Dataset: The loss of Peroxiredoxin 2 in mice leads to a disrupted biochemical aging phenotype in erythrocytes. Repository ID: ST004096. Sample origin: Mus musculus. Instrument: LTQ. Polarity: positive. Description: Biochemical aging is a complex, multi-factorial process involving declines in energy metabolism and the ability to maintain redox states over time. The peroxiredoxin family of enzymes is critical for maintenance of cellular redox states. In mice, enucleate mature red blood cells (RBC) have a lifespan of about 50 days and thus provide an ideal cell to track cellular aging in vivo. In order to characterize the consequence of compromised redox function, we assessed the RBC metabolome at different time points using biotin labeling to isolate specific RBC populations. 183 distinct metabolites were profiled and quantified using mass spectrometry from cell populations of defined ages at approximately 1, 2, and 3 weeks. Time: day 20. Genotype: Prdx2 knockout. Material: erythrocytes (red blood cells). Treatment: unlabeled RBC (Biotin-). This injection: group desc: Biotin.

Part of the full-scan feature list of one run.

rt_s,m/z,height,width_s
246,344.1,9.0e3,3
247,155.1,3.3e4,63
247,599.4,2.2e4,2
247,369.3,1.0e4,16
247,388.1,8.5e3,6
247,453.9,6.9e3,5
247,834.2,6.7e3,3
247,414.2,8.4e3,4
247,606.3,7.7e3,2
248,426.1,1.1e4,12
248,328.1,8.6e3,7
248,387.1,7.8e3,3
248,270.1,3.0e4,2
248,286.1,1.8e4,4
248,502.0,1.2e4,2
249,622.0,9.0e3,3
249,621.3,8.4e3,2
249,368.2,1.4e4,4
249,361.2,8.4e3,3
249,450.2,8.1e3,3
249,343.0,7.0e3,4
250,394.5,4.6e4,7
251,255.1,3.7e4,3
251,253.2,3.0e4,2
251,226.2,2.3e4,3
251,643.4,1.8e4,3
251,405.3,1.4e4,2
251,406.1,1.2e4,2
251,946.2,1.2e4,3
251,429.3,7.8e3,2
251,605.6,7.2e3,3
251,149.0,6.6e4,83
251,194.3,5.8e4,5
251,315.1,2.6e4,2
251,418.5,2.2e4,2
251,389.1,1.7e4,2
251,156.2,1.2e4,9
251,412.1,8.5e3,4
251,387.7,7.9e3,2
251,320.3,6.9e3,3
252,390.2,4.2e4,3
252,242.1,2.1e4,2
252,408.2,1.0e4,5
252,449.8,8.4e3,3
252,108.2,8.1e3,5
252,373.1,2.3e4,2
252,333.1,1.3e4,3
252,393.1,1.0e4,6
252,415.3,8.7e3,7
253,593.0,5.9e4,2
253,328.3,1.4e4,4
253,375.1,1.3e4,3
253,454.0,1.2e4,3
253,485.3,8.3e3,2
253,610.1,7.1e3,12
253,475.5,7.0e3,4
253,672.3,1.7e4,2
253,670.2,1.2e4,4
253,650.2,1.1e4,2
253,463.5,8.5e3,3
253,642.5,8.3e3,3
253,376.0,6.9e3,3
253,187.1,4.7e4,36
254,947.4,9.4e3,3
254,343.3,9.0e3,4
254,453.6,8.2e3,2
254,450.2,7.7e3,2
254,306.3,7.1e3,3
254,445.9,7.0e3,4
254,464.4,6.8e3,3
254,678.3,9.3e3,2
254,403.2,8.6e3,4
254,364.0,8.3e3,5
254,679.3,7.7e3,3
254,687.4,7.3e3,3
255,342.2,1.1e4,6
255,148.3,2.9e4,72
255,405.1,7.9e3,5
256,133.1,2.2e4,74
256,264.1,1.8e4,3
256,709.5,7.2e3,3
256,688.3,1.3e4,2
256,393.4,9.2e3,4
256,946.1,6.9e3,4
256,521.1,1.3e4,2
257,174.2,5.2e4,35
257,157.2,3.8e4,36
257,390.1,2.6e4,3
257,294.1,2.1e4,5
257,389.3,1.7e4,2
257,460.2,7.9e3,2
257,374.3,7.2e3,5
257,372.1,1.8e4,2
257,450.2,1.2e4,2
257,373.1,7.8e3,3
257,500.2,7.1e3,2
258,302.2,6.5e4,2
258,317.1,8.6e3,15
258,375.2,1.3e4,3
258,678.2,6.7e3,2
259,329.9,4.2e4,3
259,508.3,1.4e4,3
259,392.9,8.3e3,4
259,447.5,1.1e4,3
259,810.1,7.7e3,2
259,502.2,7.6e3,3
259,422.1,1.4e4,2
259,409.7,1.1e4,11
259,423.1,1.0e4,3
260,523.3,1.2e4,2
260,310.1,8.9e3,9
260,373.4,8.0e3,1
260,525.2,6.9e3,3
261,117.2,1.5e4,10
261,362.0,1.8e4,2
261,537.7,1.4e4,2
261,542.3,1.4e4,2
261,126.2,9.4e3,31
261,539.8,7.8e3,3
262,116.2,1.5e4,74
262,448.1,3.7e4,2
262,233.3,2.6e4,4
262,406.3,8.9e3,7
262,834.3,7.0e3,4
262,552.5,1.4e4,4
262,390.4,1.3e4,3
262,472.2,8.3e3,4
263,178.1,2.8e4,75
263,567.2,2.0e4,2
263,664.3,7.1e3,2
264,412.3,1.4e4,7
264,811.1,9.5e3,7
264,567.8,7.6e3,4
264,571.7,6.7e3,5
264,618.2,2.0e4,3
264,582.2,1.2e4,3
264,584.0,9.7e3,2
264,345.4,8.8e3,3
264,353.2,8.3e3,14
264,572.2,7.5e3,3
265,410.2,1.2e4,7
265,382.1,4.7e4,3
265,387.2,2.5e4,3
265,453.4,9.8e3,2
265,348.1,8.5e3,15
265,586.4,7.8e3,2
266,281.1,2.2e4,3
266,596.7,2.0e4,3
266,347.2,1.1e4,11
266,338.1,2.8e4,3
266,601.3,9.5e3,3
266,591.5,8.2e3,3
266,611.1,1.2e4,2
266,464.1,7.7e3,3
267,411.8,1.8e4,8
267,465.1,1.3e4,3
267,408.5,1.2e4,20
267,360.2,1.1e4,4
267,466.2,7.5e3,3
267,810.5,6.7e3,6
267,426.2,5.7e4,3
267,381.3,7.6e3,6
268,431.3,3.1e4,2
268,504.1,2.8e4,2
268,101.2,1.9e4,39
268,617.9,7.3e3,2
268,626.1,1.8e4,3
268,115.2,1.6e4,29
268,410.1,1.3e4,6
268,425.4,9.7e3,4
269,383.3,1.8e4,30
269,361.2,8.2e3,5
269,485.3,7.3e3,3
269,220.1,4.3e4,2
269,534.2,1.6e4,3
269,640.5,1.4e4,2
269,456.2,1.1e4,4
269,470.2,3.0e4,3
269,192.0,2.9e4,8
269,411.0,2.4e4,4
269,343.1,1.6e4,6
269,367.2,1.1e4,7
270,475.3,1.5e4,2
270,403.3,1.5e4,4
270,252.1,1.4e4,14
270,634.3,8.8e3,4
270,832.1,6.8e3,2
270,404.1,1.8e4,2
270,410.4,1.5e4,4
270,409.2,1.5e4,7
270,405.1,1.1e4,3
271,435.1,7.8e3,4
271,504.0,2.7e4,3
271,434.3,8.8e3,14
271,376.1,8.3e3,9
271,685.0,7.8e3,4
272,377.1,1.7e4,2
272,132.2,1.4e4,29
272,353.6,1.2e4,3
272,519.4,1.2e4,2
272,518.1,1.1e4,2
272,596.2,8.7e3,4
272,486.2,8.6e3,3
272,350.1,8.0e3,3
272,373.1,7.7e3,3
272,468.0,6.9e3,3
272,399.2,6.0e4,2
272,270.1,3.4e4,3
272,214.1,3.1e4,3
272,384.2,1.5e4,8
272,520.3,9.6e3,5
272,236.1,3.4e4,3
272,699.3,9.0e3,2
273,343.2,1.7e4,3
273,439.1,9.4e3,3
273,365.2,8.5e3,5
273,540.0,7.4e3,2
273,535.8,9.1e3,2
273,379.3,8.1e3,4
274,548.2,1.1e4,2
274,369.3,1.0e4,3
274,542.4,7.0e3,5
274,232.1,4.2e4,4
274,550.9,1.6e4,2
274,295.2,1.6e4,18
274,309.2,1.2e4,20
274,552.3,1.0e4,3
274,547.5,7.0e3,4
275,208.2,4.3e4,10
275,562.0,1.9e4,2
275,565.7,7.3e3,2
275,526.4,6.8e3,6
275,233.1,4.2e4,2
275,452.0,8.1e3,3
275,373.2,4.0e4,2
275,573.1,2.6e4,2
275,457.0,1.4e4,3
275,466.2,1.4e4,2
275,569.1,1.3e4,2
275,464.3,9.6e3,2
275,429.3,7.0e3,2
276,536.2,4.1e4,2
276,372.2,2.6e4,2
276,327.2,2.0e4,4
276,374.2,1.9e4,3
276,371.2,1.8e4,2
276,584.0,1.8e4,2
276,465.2,1.8e4,2
276,578.2,1.4e4,2
276,576.2,1.3e4,2
276,580.2,1.2e4,3
276,375.2,1.1e4,5
276,376.4,9.6e3,4
276,570.2,9.3e3,2
276,406.2,9.2e3,8
276,415.3,9.1e3,6
276,458.2,8.6e3,2
276,567.0,8.4e3,2
276,358.2,7.7e3,2
276,454.9,7.3e3,2
276,286.1,2.5e4,9
276,312.2,2.2e4,3
276,285.2,2.0e4,7
276,284.2,1.8e4,5
276,293.2,1.5e4,10
276,442.6,1.0e4,3
276,558.1,8.6e3,6
277,594.9,3.1e4,3
277,310.1,1.1e4,15
277,315.1,6.1e4,2
277,337.2,6.0e4,3
277,334.0,3.7e4,2
277,338.2,3.4e4,3
277,397.1,1.9e4,15
277,328.2,1.6e4,5
277,345.1,1.6e4,5
277,607.0,1.5e4,3
277,408.4,1.2e4,8
277,590.8,1.1e4,2
277,591.9,8.9e3,1
277,598.1,8.1e3,3
277,594.0,7.9e3,5
277,442.2,7.4e3,3
278,269.2,4.5e4,3
278,313.2,3.4e4,4
278,335.2,2.6e4,2
278,267.2,2.2e4,7
278,398.2,1.4e4,2
278,416.3,1.2e4,7
278,421.3,8.4e3,3
278,564.9,6.8e3,2
278,207.0,4.1e4,8
278,418.3,3.9e4,3
278,261.1,2.8e4,7
278,810.5,1.3e4,5
278,603.9,7.7e3,3
278,611.9,6.8e3,5
278,440.2,2.6e4,3
278,619.5,1.3e4,3
278,291.2,1.2e4,6
278,422.1,7.3e3,5
279,628.2,3.3e4,2
279,639.0,1.6e4,3
279,623.7,1.5e4,2
279,404.1,1.2e4,3
279,840.1,8.8e3,4
279,353.1,8.4e3,8
279,323.4,2.1e4,31
279,296.1,1.5e4,11
279,321.2,1.1e4,13
279,621.9,9.4e3,3
279,637.7,9.2e3,3
279,412.6,8.9e3,3
279,566.2,8.2e3,4
279,501.4,6.9e3,3
280,650.3,4.1e4,2
280,484.2,1.8e4,2
280,635.1,1.6e4,2
280,640.3,1.6e4,3
280,636.9,1.1e4,2
280,352.2,1.1e4,11
280,379.1,7.5e3,3
280,645.9,1.4e4,4
280,652.0,9.0e3,3
280,363.3,7.8e3,6
281,241.1,5.2e4,2
281,661.0,4.1e4,3
281,240.0,2.8e4,6
281,242.1,2.5e4,5
281,657.0,2.1e4,2
281,386.2,1.3e4,3
281,263.1,1.2e4,32
281,652.5,9.6e3,4
281,648.2,9.6e3,3
281,245.1,6.2e4,2
281,672.0,4.8e4,2
281,282.0,3.1e4,3
281,222.3,3.1e4,3
281,281.2,2.3e4,4
281,541.3,1.8e4,3
281,532.6,1.6e4,4
281,663.2,1.5e4,2
281,667.9,1.2e4,3
281,351.2,9.5e3,9
281,512.2,8.7e3,8
281,657.5,7.8e3,4
281,683.1,4.1e4,3
281,550.1,2.9e4,3
281,678.6,2.1e4,2
281,534.2,1.8e4,3
281,542.2,1.6e4,3
281,474.2,1.6e4,2
281,669.9,1.6e4,3
281,546.7,1.3e4,4
281,551.8,1.3e4,2
281,533.2,1.2e4,2
281,685.1,1.1e4,2
281,691.5,8.5e3,4
281,675.7,8.1e3,4
281,545.1,7.3e3,3
281,520.0,7.1e3,4
282,551.3,2.4e4,3
282,405.1,1.3e4,2
282,674.7,1.0e4,4
282,692.2,9.1e3,4
282,370.3,8.0e3,6
282,477.2,7.1e3,2
282,667.4,6.8e3,4
282,694.2,5.8e4,2
282,705.2,4.0e4,2
282,559.9,2.5e4,2
282,689.9,2.3e4,1
282,693.4,1.4e4,2
282,344.2,1.1e4,10
282,462.0,9.8e3,4
282,686.7,7.4e3,3
282,378.2,6.8e3,4
282,697.5,6.7e3,4
283,315.2,5.5e4,2
283,560.7,2.1e4,3
283,343.2,2.1e4,3
283,700.8,1.6e4,4
283,461.2,1.4e4,2
283,602.4,1.0e4,1
283,921.1,1.0e4,3
283,555.2,8.7e3,3
283,934.2,8.4e3,3
283,394.4,4.9e4,6
283,573.0,2.9e4,2
283,564.5,1.4e4,3
283,563.2,1.4e4,3
283,423.1,1.3e4,3
283,348.3,1.2e4,1
283,341.2,1.2e4,6
283,424.3,8.6e3,11
284,576.4,6.2e4,3
284,727.1,6.1e4,2
284,582.1,4.8e4,2
284,445.3,4.3e4,3
284,718.5,3.2e4,2
